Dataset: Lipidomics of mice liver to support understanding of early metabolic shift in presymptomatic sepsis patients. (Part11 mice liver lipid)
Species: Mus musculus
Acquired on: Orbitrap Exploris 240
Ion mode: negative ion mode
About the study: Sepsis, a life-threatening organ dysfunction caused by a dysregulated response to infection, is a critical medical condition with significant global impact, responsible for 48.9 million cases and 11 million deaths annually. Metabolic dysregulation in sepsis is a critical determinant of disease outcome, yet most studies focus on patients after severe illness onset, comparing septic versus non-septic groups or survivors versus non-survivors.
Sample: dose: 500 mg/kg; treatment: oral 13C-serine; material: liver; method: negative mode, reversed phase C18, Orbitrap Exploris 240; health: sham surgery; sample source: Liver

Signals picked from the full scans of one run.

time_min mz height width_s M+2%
13.70 755.489 1.3e5 4 -
13.70 754.576 1.1e5 4 -
13.70 1278.100 1.1e5 7 97
13.70 221.842 8.2e4 15 -
13.70 754.357 6.4e4 3 -
13.71 683.528 1.9e5 4 -
13.71 751.514 1.3e5 4 -
13.71 1277.099 8.1e4 7 -
13.72 733.544 1.7e5 3 -
13.73 1067.222 2.2e5 3 23
13.73 1065.223 1.9e5 3 -
13.73 805.507 1.2e5 4 -
13.73 801.531 1.1e5 4 -
13.75 967.207 9.6e4 5 -
13.76 968.224 3.9e5 3 70
13.76 743.139 3.2e5 4 47
13.76 639.128 3.1e5 4 37
13.76 1217.135 2.2e5 4 -
13.76 964.211 1.7e5 4 -
13.76 1152.189 1.2e5 5 -
13.76 1024.204 1.1e5 4 -
13.76 709.542 9.0e4 4 -
13.76 715.573 7.9e4 3 -
13.76 977.231 7.2e4 3 80
13.76 1180.204 6.7e4 3 -
13.76 1174.196 5.8e4 4 -
13.78 1155.189 1.2e5 7 -
13.78 781.505 6.6e4 8 -
13.79 219.845 1.3e5 19 -
13.80 756.591 2.4e5 5 -
13.80 949.163 6.9e4 5 77
13.81 772.586 2.7e5 5 16
13.81 840.573 6.9e4 4 -
13.82 706.560 3.4e5 4 -
13.82 677.566 3.2e5 3 16
13.82 651.550 2.5e5 4 -
13.82 778.567 1.1e5 4 -
13.82 752.550 9.6e4 4 -
13.83 1380.111 1.3e5 3 72
13.83 871.660 1.1e5 4 -
13.83 1059.243 1.0e5 3 -
13.83 1379.111 9.1e4 5 -
13.83 990.647 6.6e4 3 -
13.83 207.837 6.5e4 14 -
13.84 844.643 3.7e5 4 44
13.84 1237.144 2.3e5 4 40
13.84 1093.221 2.2e5 3 -
13.84 922.659 2.1e5 4 19
13.84 1235.143 1.8e5 3 -
13.84 1169.237 1.8e5 4 -
13.84 1092.222 1.7e5 4 -
13.84 875.145 1.5e5 4 -
13.84 1172.237 1.3e5 3 -
13.84 259.934 9.8e4 255 -
13.84 261.892 7.5e4 15 -
13.84 1147.095 7.4e4 9 -
13.84 1120.237 6.7e4 3 -
13.84 860.690 6.2e4 6 -
13.85 527.447 2.4e5 4 -
13.85 818.628 2.2e5 4 47
13.86 896.643 1.5e5 4 -
13.89 804.581 3.5e5 3 20
13.89 760.561 1.3e5 3 -
13.89 769.464 9.0e4 3 -
13.90 732.576 3.9e5 3 -
13.90 677.567 2.4e5 3 -
13.90 778.566 1.2e5 4 -
13.90 779.492 6.7e4 3 -
13.90 735.556 6.5e4 7 -
13.91 871.691 8.9e4 5 -
13.91 634.822 8.3e4 19 -
13.91 430.859 7.4e4 35 -
13.91 570.846 6.3e4 18 -
13.92 1093.221 3.3e5 5 48
13.92 1091.222 2.5e5 4 -
13.92 875.145 1.9e5 4 72
13.92 203.074 1.5e5 4 -
13.92 232.915 1.3e5 93 -
13.92 201.071 1.3e5 4 -
13.92 254.917 1.1e5 11 -
13.92 1359.300 1.0e5 3 -
13.92 1267.222 8.2e4 8 -
13.92 566.835 8.2e4 82 -
13.92 227.493 7.1e4 4 -
13.93 1169.237 3.7e5 3 84
13.93 1336.196 3.6e5 4 -
13.93 1274.306 3.3e5 3 71
13.93 1326.171 3.0e5 4 -
13.93 1260.286 2.8e5 4 100
13.93 225.025 2.5e5 3 -
13.93 582.880 2.3e5 90 -
13.93 1273.307 2.3e5 4 -
13.93 241.056 2.0e5 3 -
13.93 981.649 2.0e5 5 -
13.93 387.097 1.9e5 4 -
13.93 1097.206 1.7e5 4 62
13.93 644.851 1.6e5 29 -
13.93 1387.264 1.1e5 4 -
13.93 294.885 1.1e5 28 -
13.93 1331.251 1.1e5 4 -
13.93 1333.250 1.0e5 4 -
13.93 951.234 9.7e4 3 -
13.93 1291.275 9.1e4 5 -
13.93 1374.183 9.0e4 5 92
13.93 321.904 8.8e4 19 -
13.93 835.646 8.5e4 3 -
13.93 1350.174 7.9e4 5 -
13.93 370.886 7.5e4 92 -
13.93 770.796 7.4e4 5 -
13.93 1187.176 6.2e4 8 -
13.93 360.857 5.9e4 11 -
13.93 525.865 5.9e4 6 -
13.94 567.088 3.3e5 3 -
13.94 1153.188 2.1e5 4 -
13.94 240.059 2.1e5 3 -
13.94 1367.255 1.6e5 3 101
13.94 1151.187 1.6e5 5 -
13.94 1346.224 1.5e5 4 88
13.94 1351.176 1.1e5 4 98
13.94 498.848 9.9e4 42 -
13.94 424.911 9.9e4 81 -
13.94 1385.260 9.2e4 3 -
13.94 1293.275 9.1e4 3 -
13.94 1388.174 9.0e4 3 -
13.94 975.632 7.3e4 4 -
13.94 1411.303 6.8e4 4 -
13.94 1043.620 6.3e4 5 -
13.94 791.580 5.9e4 3 -
13.95 723.593 1.8e5 3 -
13.95 1203.178 1.2e5 5 -
13.96 1204.177 1.5e5 5 53
13.96 1179.182 9.2e4 11 -
13.96 982.653 7.8e4 5 -
13.96 1180.202 6.8e4 3 -
13.97 1194.162 1.2e5 3 68
13.97 1278.101 9.9e4 9 -
13.97 1193.161 7.2e4 3 -
14.02 1157.169 2.0e5 8 100
14.03 1085.128 2.8e5 5 106
14.03 968.194 2.4e5 5 -
14.03 461.116 1.8e5 4 32
14.03 1178.181 1.2e5 10 -
14.03 1125.209 1.2e5 5 90
14.03 507.121 7.4e4 5 41
14.03 1319.145 6.0e4 4 102
14.04 966.196 4.0e5 5 -
14.04 1169.237 2.9e5 5 98
14.04 1094.221 2.1e5 5 -
14.04 637.589 1.3e5 5 -
14.04 1119.239 1.1e5 3 60
14.04 1114.228 8.2e4 5 -
14.04 627.559 7.4e4 5 -
14.04 654.580 6.5e4 4 -
14.05 1096.218 9.7e4 5 -
14.05 847.663 6.1e4 5 -
14.06 789.145 7.3e4 4 58
14.08 720.371 1.5e5 4 -
14.08 700.602 9.4e4 5 55
14.09 710.630 1.3e5 5 20
14.09 727.620 6.4e4 5 -
14.11 746.591 3.6e5 4 -
14.11 691.581 2.9e5 4 17
14.11 1118.211 2.6e5 5 37
14.11 792.581 1.1e5 4 -
14.11 756.591 8.7e4 5 -
14.12 1153.188 1.2e5 5 -
14.12 1229.206 9.3e4 5 104
14.12 1185.176 6.7e4 5 89
14.13 642.560 3.2e5 4 36
14.13 720.575 1.4e5 5 -
14.13 1139.242 1.4e5 4 99
14.13 665.566 1.2e5 4 -
14.13 1151.193 9.1e4 5 -
14.14 842.672 1.0e5 4 -
14.15 1085.128 2.2e5 4 -
14.15 1087.127 2.1e5 4 44
14.15 1243.238 6.3e4 7 -
14.16 1205.261 1.5e5 9 -
14.18 1424.178 7.0e4 4 -
14.19 504.864 1.4e5 93 -
14.19 758.606 1.3e5 3 -
14.19 248.900 9.8e4 59 -
14.19 1426.192 9.4e4 4 -
14.19 1025.251 8.1e4 3 -
14.19 1462.190 7.6e4 4 81
14.19 1191.234 7.2e4 4 -
14.19 638.834 6.3e4 24 -
14.19 1433.318 5.8e4 4 -
14.20 1402.184 3.9e5 4 84
14.20 668.575 3.9e5 4 -
14.20 297.047 2.9e5 3 -
14.20 1348.325 2.8e5 3 65
14.20 1410.214 2.4e5 5 -
14.20 224.027 2.3e5 4 -
14.20 1334.304 2.3e5 4 -
14.20 203.087 2.2e5 3 -
14.20 1400.183 2.2e5 4 -
14.20 225.025 2.0e5 3 -
14.20 1435.312 1.8e5 4 90
14.20 387.097 1.6e5 3 -
